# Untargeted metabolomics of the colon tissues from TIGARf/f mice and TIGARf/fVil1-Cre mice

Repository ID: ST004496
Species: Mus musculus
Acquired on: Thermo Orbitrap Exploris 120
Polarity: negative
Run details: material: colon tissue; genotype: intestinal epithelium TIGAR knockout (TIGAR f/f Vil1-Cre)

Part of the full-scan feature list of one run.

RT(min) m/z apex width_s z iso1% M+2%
0.48 309.1707 1.6e6 3 1 21 -
0.48 99.0087 1.5e6 1 - - -
0.48 265.1809 1.1e6 2 - - -
0.48 109.0295 8.0e5 2 - - -
0.48 234.1169 6.9e5 1 - - -
0.48 514.2630 5.1e5 2 - - -
0.48 336.2263 4.8e5 4 - - -
0.48 652.3832 4.0e5 4 - - -
0.48 324.1898 3.5e5 3 - - -
0.48 311.2228 3.6e6 5 1 22 -
0.48 169.1234 2.0e6 2 - - -
0.48 239.1263 1.9e6 1 - - -
0.48 225.0076 7.9e5 1 - - -
0.48 220.1469 4.6e5 2 - - -
0.48 433.2204 4.3e5 3 - - -
0.48 441.3008 4.0e5 4 - - -
0.48 158.1187 3.8e5 3 - - -
0.48 436.1948 3.5e5 1 - - -
0.49 152.9764 1.2e6 1 - - -
0.49 485.3268 1.1e6 5 - - -
0.49 664.3807 8.9e5 2 - - -
0.49 379.2484 8.1e5 4 1 25 -
0.49 472.2187 6.2e5 3 - - -
0.49 89.0244 2.7e6 1 - - -
0.49 608.3935 1.8e6 2 1 28 -
0.49 606.3780 1.3e6 3 1 37 -
0.49 585.3519 1.2e6 2 - - -
0.49 583.3598 8.3e5 3 - - -
0.49 225.1496 8.2e5 3 - - -
0.49 652.4557 7.7e5 1 1 39 -
0.49 260.1438 5.9e5 2 - - -
0.49 680.4871 5.7e5 1 - - -
0.49 636.4244 4.3e5 3 - - -
0.49 149.0096 4.1e5 1 - - -
0.49 284.2232 3.5e5 1 - - -
0.50 565.3623 3.6e6 2 1 32 -
0.50 473.3269 2.7e6 3 1 31 -
0.50 538.3513 1.8e6 2 1 24 -
0.50 557.2891 1.3e6 2 1 36 -
0.50 533.2886 1.2e6 2 - - -
